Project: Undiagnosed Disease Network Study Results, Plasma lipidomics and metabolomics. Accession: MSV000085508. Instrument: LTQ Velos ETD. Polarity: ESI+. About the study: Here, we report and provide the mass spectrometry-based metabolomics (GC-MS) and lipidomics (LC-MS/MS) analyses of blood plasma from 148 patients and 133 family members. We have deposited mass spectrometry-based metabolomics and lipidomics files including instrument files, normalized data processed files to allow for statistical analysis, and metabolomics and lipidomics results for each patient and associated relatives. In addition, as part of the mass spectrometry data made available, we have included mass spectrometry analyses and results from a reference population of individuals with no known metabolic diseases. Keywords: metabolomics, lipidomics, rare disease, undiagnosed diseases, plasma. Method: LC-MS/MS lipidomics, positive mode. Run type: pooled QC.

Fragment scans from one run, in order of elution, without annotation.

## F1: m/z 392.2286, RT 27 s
• 97.0587 (11)
• 99.0785 (19)
• 109.1355 (7)
• 111.1070 (8)
• 113.1117 (22)
• 115.1135 (12)
• 123.0573 (7)
• 149.0733 (7)
• 157.0416 (26)
• 280.1914 (8)
• 329.2508 (11)
• 357.1182 (22)
• 374.1267 (39)
• 375.1703 (100)

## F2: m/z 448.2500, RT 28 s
• 99.0502 (13)
• 109.0417 (9)
• 113.0955 (10)
• 115.0980 (17)
• 123.0648 (11)
• 141.1398 (10)
• 157.1478 (12)
• 169.0759 (25)
• 204.2036 (9)
• 318.2591 (31)
• 371.2147 (15)
• 413.2114 (37)
• 430.3957 (34)
• 431.3188 (100)

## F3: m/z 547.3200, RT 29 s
• 303.1372 (13)
• 417.3079 (36)
• 427.2826 (14)
• 449.1318 (18)
• 459.2015 (13)
• 471.3011 (11)
• 487.1718 (27)
• 489.2657 (24)
• 503.4073 (18)
• 511.3277 (21)
• 512.3533 (36)
• 528.7440 (49)
• 529.4974 (100)
• 530.3421 (61)

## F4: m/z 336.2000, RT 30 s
• 97.0682 (22)
• 101.0437 (14)
• 113.0858 (9)
• 115.0928 (21)
• 123.1262 (11)
• 248.1815 (15)
• 276.2068 (23)
• 277.1842 (9)
• 278.2040 (13)
• 290.2915 (11)
• 292.1451 (12)
• 301.2386 (16)
• 318.2613 (100)
• 319.1212 (68)

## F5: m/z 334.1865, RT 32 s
• 97.0934 (30)
• 101.1372 (29)
• 109.1108 (19)
• 113.0532 (17)
• 115.1054 (23)
• 149.1727 (20)
• 157.0810 (25)
• 167.2164 (13)
• 169.0970 (22)
• 171.1670 (21)
• 215.2473 (13)
• 299.2376 (26)
• 316.2198 (51)
• 317.1790 (100)

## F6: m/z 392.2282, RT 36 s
• 97.0834 (19)
• 99.0887 (21)
• 101.0936 (10)
• 111.0580 (12)
• 113.0565 (29)
• 115.0343 (11)
• 125.1494 (10)
• 149.0278 (12)
• 157.0580 (34)
• 169.1145 (11)
• 332.3313 (14)
• 357.2074 (27)
• 374.2209 (55)
• 375.2256 (100)

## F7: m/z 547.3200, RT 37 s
• 343.2062 (9)
• 357.2975 (9)
• 399.2953 (8)
• 417.2450 (35)
• 427.2328 (9)
• 449.1183 (19)
• 459.3952 (14)
• 473.2783 (8)
• 487.3372 (25)
• 489.4103 (17)
• 512.2708 (23)
• 529.1309 (100)
• 530.3106 (74)
• 538.9592 (16)

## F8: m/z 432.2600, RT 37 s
• 97.0777 (4)
• 99.0819 (4)
• 113.0441 (3)
• 123.0957 (4)
• 302.1612 (3)
• 355.2959 (5)
• 381.2603 (4)
• 397.2939 (11)
• 414.4289 (11)
• 415.2623 (100)

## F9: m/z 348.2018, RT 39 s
• 113.0991 (10)
• 123.0950 (5)
• 137.1716 (4)
• 157.1669 (6)
• 169.1592 (7)
• 185.1933 (4)
• 229.1345 (4)
• 243.0849 (5)
• 273.2522 (6)
• 288.1557 (7)
• 312.2875 (6)
• 313.1347 (30)
• 330.3610 (42)
• 331.1497 (100)

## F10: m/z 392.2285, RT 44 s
• 97.0926 (17)
• 99.1108 (27)
• 112.9973 (26)
• 115.1213 (9)
• 123.1377 (11)
• 149.0660 (10)
• 157.1028 (26)
• 280.2273 (9)
• 328.9827 (10)
• 341.1769 (11)
• 357.1794 (45)
• 374.1176 (55)
• 375.1377 (100)
• 384.1984 (8)

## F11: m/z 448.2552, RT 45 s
• 99.0707 (13)
• 113.0397 (12)
• 115.0071 (15)
• 123.0232 (14)
• 141.1471 (10)
• 157.0377 (13)
• 169.0488 (18)
• 187.0205 (9)
• 204.0489 (10)
• 318.1819 (28)
• 371.2815 (11)
• 413.1717 (26)
• 430.4210 (29)
• 431.2238 (100)

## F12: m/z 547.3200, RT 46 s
• 361.1986 (12)
• 415.1918 (15)
• 417.3066 (60)
• 449.1577 (19)
• 459.2812 (27)
• 470.4465 (12)
• 485.0634 (14)
• 487.2336 (34)
• 489.3092 (31)
• 503.2184 (22)
• 512.3455 (37)
• 528.6752 (49)
• 529.4403 (100)
• 530.2994 (73)

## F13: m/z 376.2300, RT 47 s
• 97.1042 (7)
• 99.0718 (30)
• 111.0621 (5)
• 113.0768 (7)
• 115.1348 (6)
• 123.1009 (6)
• 157.0348 (43)
• 169.1065 (8)
• 171.0225 (4)
• 299.1707 (8)
• 316.0673 (7)
• 341.1306 (36)
• 358.4048 (19)
• 359.1851 (100)

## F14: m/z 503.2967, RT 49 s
• 265.2917 (17)
• 371.2944 (15)
• 373.2317 (27)
• 405.1471 (22)
• 415.2296 (18)
• 426.1639 (17)
• 443.2059 (35)
• 445.3449 (16)
• 459.3339 (17)
• 468.3848 (28)
• 484.3457 (13)
• 485.3047 (95)
• 486.3340 (100)
• 495.0224 (18)

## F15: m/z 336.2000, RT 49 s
• 97.0643 (61)
• 111.0805 (51)
• 122.0963 (32)
• 123.0807 (77)
• 151.8378 (34)
• 164.1077 (45)
• 204.1378 (43)
• 218.1547 (54)
• 222.1496 (38)
• 253.9201 (35)
• 292.7115 (33)
• 308.2128 (31)
• 318.1756 (77)
• 318.2079 (100)

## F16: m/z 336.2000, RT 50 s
• 97.1203 (14)
• 101.1349 (12)
• 115.0995 (12)
• 178.1812 (9)
• 235.1622 (9)
• 275.9871 (18)
• 278.2954 (14)
• 285.2184 (10)
• 290.2588 (16)
• 294.2824 (8)
• 300.3336 (10)
• 301.3077 (21)
• 318.2214 (100)
• 319.2754 (62)

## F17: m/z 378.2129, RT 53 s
• 95.0296 (12)
• 97.0708 (29)
• 99.0527 (41)
• 101.1296 (21)
• 111.0364 (31)
• 113.0791 (32)
• 137.1621 (15)
• 141.1325 (22)
• 157.1042 (64)
• 248.1534 (27)
• 318.2458 (16)
• 343.1487 (25)
• 360.2363 (63)
• 361.1919 (100)

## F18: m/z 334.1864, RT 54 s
• 97.0813 (36)
• 99.0690 (20)
• 109.0654 (12)
• 113.0987 (26)
• 115.0914 (18)
• 123.1573 (12)
• 149.0809 (12)
• 157.1108 (16)
• 167.1558 (19)
• 169.1542 (22)
• 171.1254 (17)
• 299.2442 (14)
• 316.2153 (50)
• 317.2459 (100)

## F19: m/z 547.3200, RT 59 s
• 269.2350 (13)
• 361.2191 (14)
• 417.2011 (43)
• 433.2330 (15)
• 449.0451 (25)
• 459.3102 (20)
• 487.2455 (34)
• 489.2389 (27)
• 501.3294 (13)
• 503.0937 (17)
• 512.3109 (26)
• 528.7537 (38)
• 529.3740 (100)
• 530.3002 (85)

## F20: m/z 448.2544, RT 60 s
• 99.0239 (14)
• 111.0399 (9)
• 113.1011 (10)
• 115.0490 (14)
• 123.0824 (10)
• 141.1042 (8)
• 157.0383 (14)
• 169.0416 (24)
• 204.0911 (8)
• 318.2098 (32)
• 371.2030 (14)
• 413.1799 (35)
• 430.2536 (22)
• 431.2158 (100)

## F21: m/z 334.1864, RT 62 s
• 101.0843 (24)
• 113.0642 (25)
• 115.1545 (14)
• 127.0866 (11)
• 149.0520 (9)
• 153.1675 (10)
• 157.1903 (19)
• 169.1050 (27)
• 171.1349 (18)
• 215.1135 (12)
• 257.1982 (11)
• 299.0387 (20)
• 316.2870 (44)
• 317.2365 (100)

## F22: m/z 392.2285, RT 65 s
• 97.0706 (16)
• 99.0269 (27)
• 111.1394 (8)
• 113.0539 (23)
• 115.1315 (12)
• 127.0732 (9)
• 157.0674 (27)
• 171.1848 (10)
• 329.2601 (9)
• 332.1363 (13)
• 341.1853 (11)
• 357.1721 (40)
• 374.3219 (50)
• 375.1836 (100)

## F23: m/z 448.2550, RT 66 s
• 98.9765 (12)
• 108.9899 (10)
• 113.0963 (12)
• 115.1105 (15)
• 123.1131 (12)
• 141.1483 (9)
• 157.0276 (12)
• 169.0875 (19)
• 187.1456 (10)
• 318.1837 (28)
• 371.0552 (13)
• 413.1186 (28)
• 430.1579 (29)
• 431.1857 (100)

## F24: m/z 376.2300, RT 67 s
• 97.0950 (10)
• 99.0484 (38)
• 113.0352 (6)
• 115.1262 (6)
• 141.1231 (5)
• 157.0518 (55)
• 169.1160 (8)
• 171.1468 (6)
• 299.1085 (8)
• 340.2978 (5)
• 341.1579 (39)
• 358.4367 (27)
• 359.2219 (100)
• 376.2278 (24)

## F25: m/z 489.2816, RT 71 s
• 359.1971 (15)
• 369.2104 (12)
• 391.0275 (13)
• 398.8620 (8)
• 401.2524 (13)
• 412.2546 (9)
• 429.0466 (14)
• 431.3657 (12)
• 454.2477 (25)
• 471.2502 (84)
• 472.2066 (80)
• 480.7766 (100)
• 481.4189 (9)
• 483.7443 (11)

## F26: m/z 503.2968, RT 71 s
• 99.0788 (11)
• 113.0608 (11)
• 123.0421 (27)
• 133.0873 (20)
• 133.1378 (12)
• 139.8242 (11)
• 181.0849 (15)
• 255.1216 (15)
• 261.0810 (12)
• 264.2688 (100)
• 265.2717 (23)
• 320.7259 (11)
• 365.1026 (11)
• 503.3040 (52)

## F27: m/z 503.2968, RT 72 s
• 264.3009 (20)
• 286.1965 (12)
• 373.3355 (25)
• 403.1424 (11)
• 405.0240 (16)
• 415.2760 (17)
• 443.2030 (31)
• 445.2896 (24)
• 459.3368 (18)
• 468.1944 (20)
• 485.2818 (100)
• 486.2564 (72)
• 494.3243 (12)
• 494.9452 (14)

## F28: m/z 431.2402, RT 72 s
• 111.1158 (4)
• 113.0750 (5)
• 157.0467 (4)
• 171.1190 (3)
• 302.2402 (3)
• 355.1897 (5)
• 381.2310 (3)
• 397.1932 (11)
• 414.4822 (11)
• 415.2563 (100)

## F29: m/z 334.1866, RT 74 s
• 97.0880 (46)
• 99.1115 (15)
• 101.0902 (28)
• 109.0370 (16)
• 113.0473 (22)
• 115.1089 (19)
• 157.1603 (26)
• 169.1833 (25)
• 171.0789 (23)
• 215.1418 (23)
• 229.2122 (14)
• 299.2711 (18)
• 316.2454 (45)
• 317.1566 (100)

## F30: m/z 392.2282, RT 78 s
• 97.0806 (12)
• 99.1082 (25)
• 113.1124 (21)
• 115.1083 (9)
• 123.1228 (9)
• 157.0664 (23)
• 315.1974 (8)
• 329.3140 (9)
• 332.2609 (9)
• 341.2486 (8)
• 356.3626 (10)
• 357.1823 (33)
• 374.3017 (51)
• 375.2021 (100)

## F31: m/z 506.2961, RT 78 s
• 110.9957 (10)
• 113.0772 (12)
• 115.0900 (9)
• 123.1043 (18)
• 156.9908 (21)
• 169.0546 (15)
• 376.2180 (18)
• 431.1371 (14)
• 446.3168 (12)
• 455.2974 (11)
• 471.1894 (54)
• 487.4285 (12)
• 488.3605 (62)
• 489.2723 (100)

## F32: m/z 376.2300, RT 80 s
• 97.0848 (9)
• 99.0432 (42)
• 109.1316 (6)
• 111.0736 (6)
• 113.0570 (8)
• 115.1079 (8)
• 123.1638 (7)
• 141.0688 (5)
• 157.0679 (52)
• 169.1514 (6)
• 299.1254 (7)
• 341.1319 (46)
• 358.3968 (28)
• 359.1613 (100)

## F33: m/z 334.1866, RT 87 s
• 97.1134 (20)
• 111.0821 (10)
• 113.0516 (10)
• 131.1619 (9)
• 149.1183 (17)
• 157.1154 (16)
• 167.1560 (9)
• 169.1301 (30)
• 171.0900 (31)
• 187.2010 (11)
• 274.2514 (9)
• 299.2367 (27)
• 316.2332 (41)
• 317.2667 (100)

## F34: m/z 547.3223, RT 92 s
• 347.1388 (20)
• 359.3390 (17)
• 387.2968 (16)
• 417.1883 (73)
• 449.0718 (17)
• 459.2491 (20)
• 487.2470 (34)
• 489.2618 (27)
• 511.5872 (24)
• 512.3077 (32)
• 528.7369 (87)
• 529.4604 (85)
• 530.2772 (100)
• 538.6411 (18)

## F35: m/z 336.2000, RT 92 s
• 97.0646 (98)
• 99.0438 (78)
• 111.0425 (52)
• 115.0751 (100)
• 123.0810 (87)
• 135.0336 (56)
• 159.9635 (52)
• 192.0079 (64)
• 204.1371 (66)
• 218.2124 (53)
• 233.9874 (51)
• 244.7360 (54)
• 318.2113 (90)
• 318.2437 (62)

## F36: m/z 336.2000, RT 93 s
• 95.1200 (10)
• 101.1254 (13)
• 115.0420 (12)
• 123.1023 (16)
• 131.0735 (15)
• 222.2630 (10)
• 248.1075 (12)
• 276.1127 (21)
• 277.2052 (12)
• 294.3120 (16)
• 300.1752 (12)
• 301.1886 (14)
• 318.2069 (100)
• 319.1664 (77)

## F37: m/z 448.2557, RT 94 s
• 97.0733 (13)
• 99.0461 (14)
• 109.0480 (10)
• 113.0549 (12)
• 115.0401 (19)
• 123.0297 (12)
• 141.0537 (8)
• 157.0245 (15)
• 169.0775 (24)
• 318.2027 (31)
• 371.2126 (13)
• 413.1997 (33)
• 430.3656 (25)
• 431.1966 (100)

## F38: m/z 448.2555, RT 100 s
• 97.0961 (13)
• 99.0290 (12)
• 109.0247 (15)
• 115.0337 (17)
• 123.1140 (13)
• 157.0230 (13)
• 169.0948 (34)
• 204.1876 (11)
• 318.1787 (36)
• 371.1935 (15)
• 388.1982 (11)
• 413.1944 (40)
• 430.3517 (32)
• 431.2089 (100)

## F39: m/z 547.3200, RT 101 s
• 327.1508 (5)
• 347.1986 (7)
• 417.1970 (24)
• 459.0242 (10)
• 485.3639 (5)
• 487.2504 (14)
• 489.1722 (7)
• 503.4023 (6)
• 512.2368 (19)
• 528.6229 (16)
• 529.3942 (52)
• 530.3327 (39)
• 538.5978 (7)
• 547.3200 (100)

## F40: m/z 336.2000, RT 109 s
• 101.0607 (66)
• 119.0027 (45)
• 119.1145 (35)
• 123.0813 (61)
• 131.0706 (50)
• 131.1688 (36)
• 138.0919 (67)
• 164.1070 (61)
• 241.7304 (31)
• 263.2046 (34)
• 293.0746 (34)
• 318.2089 (100)
• 318.2516 (50)
• 324.3767 (37)

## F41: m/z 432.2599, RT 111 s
• 113.0496 (5)
• 123.1667 (3)
• 157.0450 (5)
• 302.2372 (4)
• 355.1488 (6)
• 381.2065 (5)
• 397.2333 (14)
• 414.5005 (11)
• 415.2556 (100)

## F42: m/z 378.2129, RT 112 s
• 96.9963 (38)
• 98.9984 (48)
• 101.0864 (24)
• 111.0980 (24)
• 113.0536 (30)
• 115.0569 (57)
• 123.0493 (26)
• 141.0050 (26)
• 157.1428 (63)
• 248.1379 (26)
• 318.1152 (26)
• 342.7056 (25)
• 360.0844 (72)
• 361.1765 (100)

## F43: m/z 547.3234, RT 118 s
• 245.1338 (13)
• 417.1994 (49)
• 447.1646 (15)
• 449.0658 (17)
• 459.2616 (25)
• 473.2952 (14)
• 487.1750 (54)
• 489.2044 (27)
• 502.9751 (27)
• 511.2491 (13)
• 512.2976 (44)
• 528.5872 (37)
• 529.4526 (100)
• 530.3049 (76)

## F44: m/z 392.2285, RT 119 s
• 97.1168 (15)
• 99.1277 (24)
• 109.1216 (9)
• 111.1272 (11)
• 113.0515 (23)
• 115.0538 (14)
• 123.1144 (8)
• 157.1642 (13)
• 329.1925 (16)
• 341.1836 (9)
• 356.3791 (9)
• 357.2653 (31)
• 374.3208 (41)
• 375.2394 (100)

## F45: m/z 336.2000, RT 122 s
• 97.0829 (10)
• 99.1119 (18)
• 101.0767 (12)
• 111.1192 (10)
• 113.1301 (10)
• 115.0398 (12)
• 189.1627 (9)
• 248.1852 (18)
• 276.1198 (28)
• 278.0765 (11)
• 290.3067 (13)
• 301.0662 (15)
• 318.1243 (100)
• 319.1963 (66)

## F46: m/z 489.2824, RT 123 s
• 123.1138 (9)
• 359.1828 (15)
• 401.2551 (15)
• 429.1322 (19)
• 431.2846 (13)
• 445.2892 (12)
• 453.2995 (11)
• 454.2507 (17)
• 471.2226 (100)
• 472.2200 (84)
• 477.9392 (10)
• 480.1773 (18)
• 480.9687 (91)
• 483.0843 (9)

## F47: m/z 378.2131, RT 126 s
• 96.9963 (49)
• 99.0183 (61)
• 111.0767 (24)
• 113.0491 (27)
• 115.0766 (41)
• 141.0438 (26)
• 157.1269 (52)
• 248.1231 (39)
• 318.1662 (30)
• 333.0551 (24)
• 343.2082 (22)
• 360.2691 (67)
• 361.1978 (100)
• 369.8346 (25)

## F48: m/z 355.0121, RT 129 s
• 179.1223 (7)
• 209.2020 (7)
• 223.1689 (7)
• 247.1055 (9)
• 255.1703 (10)
• 267.1481 (16)
• 281.2286 (10)
• 292.9454 (27)
• 295.1092 (46)
• 297.0754 (10)
• 309.0544 (81)
• 311.0757 (17)
• 336.1998 (9)
• 337.1394 (100)

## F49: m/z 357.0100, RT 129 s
• 143.0817 (2)
• 240.9973 (1)
• 247.0931 (11)
• 248.0963 (1)
• 252.9985 (2)
• 267.0135 (3)
• 295.0097 (1)
• 295.9937 (1)
• 296.9877 (17)
• 310.0099 (1)
• 311.0033 (16)
• 313.0194 (1)
• 338.9981 (1)
• 357.0095 (100)

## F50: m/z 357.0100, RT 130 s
• 113.0503 (9)
• 169.1033 (11)
• 225.2014 (12)
• 247.1138 (9)
• 257.1516 (12)
• 269.1060 (18)
• 294.9391 (33)
• 297.1149 (47)
• 310.0474 (8)
• 311.0728 (82)
• 313.1110 (11)
• 321.3162 (13)
• 339.1669 (100)
• 340.2007 (13)

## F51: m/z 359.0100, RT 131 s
• 143.0818 (2)
• 160.0607 (1)
• 242.9970 (1)
• 247.0930 (13)
• 254.9962 (2)
• 269.0127 (3)
• 297.0081 (2)
• 297.9889 (3)
• 298.9865 (19)
• 312.0055 (3)
• 313.0022 (17)
• 315.0185 (1)
• 340.9974 (1)
• 359.0081 (100)

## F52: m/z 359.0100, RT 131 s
• 229.1070 (8)
• 242.9589 (8)
• 247.1288 (10)
• 249.1471 (8)
• 254.9951 (7)
• 271.2320 (10)
• 297.0009 (15)
• 299.0929 (35)
• 313.0748 (51)
• 315.2516 (11)
• 323.3936 (11)
• 340.1925 (10)
• 341.1672 (100)
• 342.1600 (50)

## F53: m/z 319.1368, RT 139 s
• 157.0180 (10)
• 158.1614 (9)
• 177.1822 (8)
• 191.1912 (6)
• 243.1293 (6)
• 255.1858 (6)
• 259.1951 (15)
• 261.3189 (8)
• 273.2603 (17)
• 277.1548 (8)
• 283.2450 (16)
• 291.1129 (10)
• 301.1409 (76)
• 302.0945 (100)

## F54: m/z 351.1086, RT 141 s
• 111.0435 (76)
• 123.0813 (100)
• 152.9785 (46)
• 153.0946 (46)
• 175.1108 (47)
• 206.8616 (43)
• 227.9567 (43)
• 227.9730 (42)
• 237.0466 (45)
• 254.1170 (41)
• 287.9800 (43)
• 304.7472 (43)
• 305.1731 (52)
• 336.7704 (47)

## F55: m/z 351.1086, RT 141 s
• 123.1362 (12)
• 169.2075 (6)
• 218.1779 (7)
• 263.1818 (13)
• 289.2019 (11)
• 291.2737 (17)
• 293.1431 (16)
• 305.2845 (16)
• 307.3437 (9)
• 309.0915 (10)
• 315.3144 (13)
• 323.2737 (6)
• 333.2770 (100)
• 334.2218 (11)

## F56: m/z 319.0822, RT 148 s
• 89.0956 (8)
• 99.1330 (12)
• 157.1383 (16)
• 169.1203 (8)
• 177.0123 (11)
• 191.1440 (9)
• 221.1400 (16)
• 221.7664 (13)
• 265.9397 (14)
• 273.2505 (12)
• 283.3149 (19)
• 300.2613 (8)
• 301.2356 (100)
• 302.2487 (57)

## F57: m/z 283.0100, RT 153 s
• 89.0461 (51)
• 123.0828 (4)
• 133.0468 (81)
• 177.0983 (100)
• 195.1667 (24)
• 221.1069 (11)
• 225.1102 (3)
• 239.0520 (17)
• 265.1985 (31)

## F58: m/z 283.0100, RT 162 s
• 133.0863 (3)
• 177.1127 (1)
• 195.0993 (1)
• 209.0792 (2)
• 283.0116 (100)

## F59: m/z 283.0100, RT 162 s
• 89.0784 (46)
• 123.1131 (8)
• 133.0344 (91)
• 135.1402 (8)
• 177.1078 (100)
• 195.0999 (34)
• 200.9879 (7)
• 209.1570 (36)
• 221.1442 (10)
• 223.1557 (11)
• 225.1849 (15)
• 237.2247 (8)
• 239.2519 (18)
• 265.1375 (57)

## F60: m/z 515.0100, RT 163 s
• 104.9923 (23)
• 186.9958 (100)
• 268.9168 (7)
• 268.9990 (81)

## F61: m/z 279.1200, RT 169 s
• 123.1191 (8)
• 165.1791 (6)
• 191.1026 (43)
• 201.0933 (12)
• 205.1051 (15)
• 215.1400 (7)
• 219.1280 (20)
• 221.1349 (17)
• 233.1604 (16)
• 235.1843 (11)
• 243.1804 (14)
• 247.1533 (6)
• 251.2148 (10)
• 261.1344 (100)

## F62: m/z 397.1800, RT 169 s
• 123.0420 (57)
• 137.0577 (35)
• 181.0840 (18)
• 193.0840 (24)
• 207.0999 (30)
• 209.0791 (100)
• 223.0947 (25)
• 237.1106 (34)
• 251.1258 (18)
• 267.1211 (75)
• 283.1140 (30)
• 309.1314 (23)
• 309.1686 (31)
• 323.1483 (27)

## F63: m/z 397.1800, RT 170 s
• 207.0924 (29)
• 209.0543 (64)
• 223.0362 (25)
• 237.1005 (27)
• 251.1061 (29)
• 265.1185 (24)
• 267.1112 (100)
• 283.1039 (50)
• 309.1837 (68)
• 323.1518 (41)
• 337.1752 (61)
• 339.1406 (24)
• 365.1647 (24)
• 379.1398 (83)

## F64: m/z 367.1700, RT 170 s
• 123.0421 (100)
• 137.0578 (38)
• 181.0844 (29)
• 193.0843 (56)
• 209.0792 (36)
• 223.0950 (24)
• 237.1106 (68)
• 253.1052 (42)
• 253.1427 (23)
• 265.1417 (31)
• 279.1219 (25)
• 279.1578 (31)
• 293.1376 (22)
• 307.1526 (58)

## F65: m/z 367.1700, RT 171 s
• 123.0352 (37)
• 193.0797 (25)
• 207.1353 (21)
• 209.0906 (21)
• 237.1266 (69)
• 253.1252 (32)
• 265.1852 (23)
• 267.2321 (23)
• 279.1671 (40)
• 293.2649 (32)
• 307.1622 (90)
• 309.2177 (38)
• 321.2425 (23)
• 349.2422 (100)

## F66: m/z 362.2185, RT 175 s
• 97.0499 (11)
• 99.0693 (14)
• 101.0180 (9)
• 111.0173 (8)
• 113.0067 (13)
• 115.1254 (7)
• 123.0629 (7)
• 157.0443 (13)
• 265.1009 (5)
• 302.0080 (6)
• 327.1495 (12)
• 344.2619 (23)
• 345.1569 (100)
• 362.2153 (77)

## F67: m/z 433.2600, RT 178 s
• 123.1358 (6)
• 319.1923 (7)
• 321.2359 (7)
• 333.3362 (8)
• 345.1005 (11)
• 356.3519 (6)
• 373.1097 (16)
• 375.2558 (9)
• 377.3511 (7)
• 387.2133 (11)
• 397.2156 (9)
• 398.2143 (12)
• 415.2370 (81)
• 416.2452 (100)

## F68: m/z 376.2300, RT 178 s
• 99.0941 (35)
• 111.0892 (6)
• 113.0761 (12)
• 115.0648 (6)
• 123.1401 (6)
• 141.1278 (6)
• 157.0724 (46)
• 169.1935 (6)
• 171.1072 (4)
• 299.1836 (6)
• 340.3712 (5)
• 341.2892 (32)
• 358.3703 (19)
• 359.2147 (100)

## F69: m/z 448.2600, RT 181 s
• 97.1314 (11)
• 99.0251 (11)
• 109.0443 (9)
• 111.1171 (9)
• 113.0942 (10)
• 115.1147 (15)
• 123.0826 (15)
• 157.0040 (16)
• 169.1674 (25)
• 318.2486 (31)
• 371.2749 (16)
• 413.1700 (36)
• 430.2978 (27)
• 431.2320 (100)

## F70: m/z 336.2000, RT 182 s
• 97.0334 (14)
• 109.0929 (7)
• 115.0596 (18)
• 131.1032 (10)
• 222.2611 (10)
• 248.2955 (9)
• 276.3024 (7)
• 277.1808 (14)
• 278.1488 (9)
• 285.2553 (9)
• 290.1790 (9)
• 301.3185 (7)
• 318.2300 (100)
• 319.2139 (48)

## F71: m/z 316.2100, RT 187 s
• 176.1005 (15)
• 184.1550 (6)
• 216.1108 (100)
• 239.1217 (5)
• 256.1594 (9)
• 257.1813 (11)
• 260.1971 (7)
• 281.1401 (5)
• 298.2726 (8)
• 299.1398 (31)

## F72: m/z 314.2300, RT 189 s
• 85.0499 (20)
• 153.1251 (10)
• 255.1725 (100)
• 296.1400 (6)
• 297.1473 (13)

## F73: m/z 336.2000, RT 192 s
• 101.1287 (17)
• 109.1171 (8)
• 111.1386 (7)
• 115.1309 (16)
• 123.0841 (11)
• 131.0470 (7)
• 248.2883 (11)
• 276.3476 (16)
• 277.2562 (58)
• 278.2968 (9)
• 290.2371 (7)
• 301.1701 (12)
• 318.2646 (100)
• 319.2438 (65)

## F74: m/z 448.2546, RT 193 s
• 99.0435 (15)
• 113.0627 (10)
• 115.0533 (11)
• 123.0326 (10)
• 124.9948 (8)
• 141.1476 (10)
• 157.0199 (13)
• 169.1006 (22)
• 318.2255 (32)
• 371.3405 (9)
• 413.2092 (29)
• 429.3201 (9)
• 430.3106 (35)
• 431.2474 (100)

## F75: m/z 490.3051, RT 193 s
• 361.1897 (15)
• 377.2301 (11)
• 403.3503 (18)
• 414.2992 (9)
• 431.2512 (36)
• 433.3111 (16)
• 445.3798 (9)
• 447.3623 (9)
• 455.3386 (16)
• 456.3093 (18)
• 459.3080 (12)
• 472.3181 (10)
• 473.3580 (100)
• 474.3889 (68)

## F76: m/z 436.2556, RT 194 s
• 97.0481 (28)
• 99.0040 (51)
• 111.0933 (18)
• 113.0753 (31)
• 115.1028 (17)
• 123.0631 (26)
• 157.0248 (45)
• 376.1830 (33)
• 377.1735 (15)
• 401.2709 (42)
• 417.3963 (38)
• 418.3113 (81)
• 419.1889 (100)
• 428.2699 (15)

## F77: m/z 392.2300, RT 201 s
• 98.9937 (21)
• 111.1453 (11)
• 113.0322 (25)
• 115.0327 (15)
• 123.1432 (16)
• 149.0218 (11)
• 157.0665 (30)
• 169.1619 (10)
• 329.3018 (12)
• 332.1770 (14)
• 357.1264 (35)
• 373.3124 (11)
• 374.3134 (61)
• 375.1468 (100)

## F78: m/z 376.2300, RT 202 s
• 97.0551 (9)
• 99.0429 (34)
• 111.1437 (7)
• 113.0412 (9)
• 115.0952 (7)
• 123.0934 (6)
• 157.0737 (54)
• 169.0716 (6)
• 209.0969 (20)
• 299.1910 (8)
• 341.2369 (37)
• 357.3680 (6)
• 358.3744 (25)
• 359.1886 (100)

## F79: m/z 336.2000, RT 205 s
• 115.0633 (16)
• 123.1296 (12)
• 131.0510 (8)
• 156.9535 (6)
• 215.1982 (6)
• 248.2107 (7)
• 276.0782 (12)
• 278.2169 (8)
• 285.0683 (6)
• 292.2881 (9)
• 300.1685 (12)
• 301.0659 (9)
• 318.1810 (100)
• 319.2167 (67)

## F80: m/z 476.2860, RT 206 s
• 347.2395 (10)
• 389.2261 (8)
• 405.3033 (5)
• 415.2597 (6)
• 417.1894 (32)
• 419.2571 (12)
• 431.2422 (6)
• 433.3307 (6)
• 441.3844 (9)
• 442.3529 (12)
• 458.5212 (14)
• 459.3388 (100)
• 460.2835 (79)
• 469.0871 (7)

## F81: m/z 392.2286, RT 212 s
• 97.0058 (15)
• 99.0339 (22)
• 113.0044 (22)
• 115.0975 (11)
• 123.1584 (9)
• 127.1175 (9)
• 157.0896 (17)
• 262.1278 (9)
• 329.1761 (10)
• 356.3112 (12)
• 357.1544 (24)
• 373.3991 (9)
• 374.2799 (53)
• 375.1761 (100)

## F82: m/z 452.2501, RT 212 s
• 97.0647 (13)
• 99.0435 (13)
• 123.0800 (8)
• 165.0318 (19)
• 331.1290 (22)
• 332.1346 (100)
• 340.0440 (13)
• 370.1838 (10)
• 377.0910 (13)
• 378.0966 (41)
• 388.1973 (68)
• 395.1023 (18)
• 396.1058 (96)
• 434.1577 (77)

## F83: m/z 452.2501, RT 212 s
• 99.0720 (27)
• 113.0698 (26)
• 123.0592 (18)
• 156.9963 (11)
• 387.3844 (18)
• 388.2695 (53)
• 392.2451 (17)
• 395.1627 (42)
• 396.1334 (79)
• 417.3112 (11)
• 433.2797 (43)
• 434.2745 (100)
• 435.3271 (35)
• 443.9669 (11)

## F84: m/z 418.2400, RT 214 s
• 97.0462 (6)
• 99.1298 (10)
• 111.0654 (5)
• 113.1110 (6)
• 123.1390 (7)
• 157.0031 (9)
• 169.1664 (5)
• 288.2941 (4)
• 341.1852 (19)
• 358.3150 (5)
• 373.2815 (6)
• 383.1176 (29)
• 400.3671 (28)
• 401.1897 (100)

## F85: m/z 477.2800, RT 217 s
• 123.0216 (6)
• 346.1685 (6)
• 347.2096 (17)
• 389.2909 (6)
• 417.2367 (22)
• 419.3855 (19)
• 421.1115 (8)
• 431.3586 (7)
• 433.3727 (8)
• 441.3516 (12)
• 442.3051 (14)
• 458.6519 (13)
• 459.3357 (100)
• 460.2661 (69)

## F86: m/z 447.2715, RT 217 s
• 97.1041 (16)
• 99.0930 (14)
• 109.0719 (14)
• 113.0504 (10)
• 115.1226 (15)
• 123.0764 (14)
• 141.1402 (9)
• 157.0686 (14)
• 169.1328 (21)
• 204.2075 (9)
• 318.1948 (28)
• 371.2102 (19)
• 413.2474 (29)
• 431.2467 (100)

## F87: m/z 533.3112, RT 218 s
• 343.2388 (13)
• 403.2846 (27)
• 459.2633 (10)
• 469.3566 (12)
• 473.2817 (33)
• 475.2112 (32)
• 497.3824 (21)
• 498.3493 (30)
• 501.3138 (31)
• 514.7787 (21)
• 515.3986 (79)
• 516.3304 (100)
• 521.7888 (11)
• 524.8658 (99)

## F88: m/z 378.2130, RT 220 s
• 97.0601 (56)
• 99.0414 (98)
• 101.1233 (41)
• 111.0933 (39)
• 113.1419 (62)
• 115.1154 (77)
• 122.9972 (32)
• 139.1307 (26)
• 141.1817 (41)
• 157.1138 (69)
• 248.1634 (57)
• 343.1527 (37)
• 360.3719 (86)
• 361.1713 (100)

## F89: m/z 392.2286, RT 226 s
• 97.0668 (17)
• 99.0657 (25)
• 113.0266 (15)
• 115.1212 (13)
• 123.1499 (10)
• 157.1064 (19)
• 262.1270 (10)
• 341.2935 (11)
• 356.6804 (10)
• 357.2989 (28)
• 373.2455 (9)
• 374.3094 (56)
• 375.2094 (100)
• 384.3132 (12)

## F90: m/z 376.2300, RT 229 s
• 97.0555 (9)
• 99.0062 (31)
• 109.1344 (6)
• 111.0961 (7)
• 113.0526 (8)
• 115.0170 (5)
• 123.0474 (7)
• 141.0996 (5)
• 157.0290 (52)
• 169.1428 (7)
• 299.1423 (8)
• 341.1735 (33)
• 358.3087 (19)
• 359.1680 (100)

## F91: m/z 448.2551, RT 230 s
• 97.1226 (10)
• 99.0613 (14)
• 109.1005 (11)
• 113.0855 (11)
• 115.0305 (12)
• 141.1639 (11)
• 157.1124 (14)
• 169.0642 (22)
• 318.1953 (27)
• 371.2757 (10)
• 392.2052 (10)
• 413.2609 (23)
• 430.3450 (26)
• 431.2221 (100)
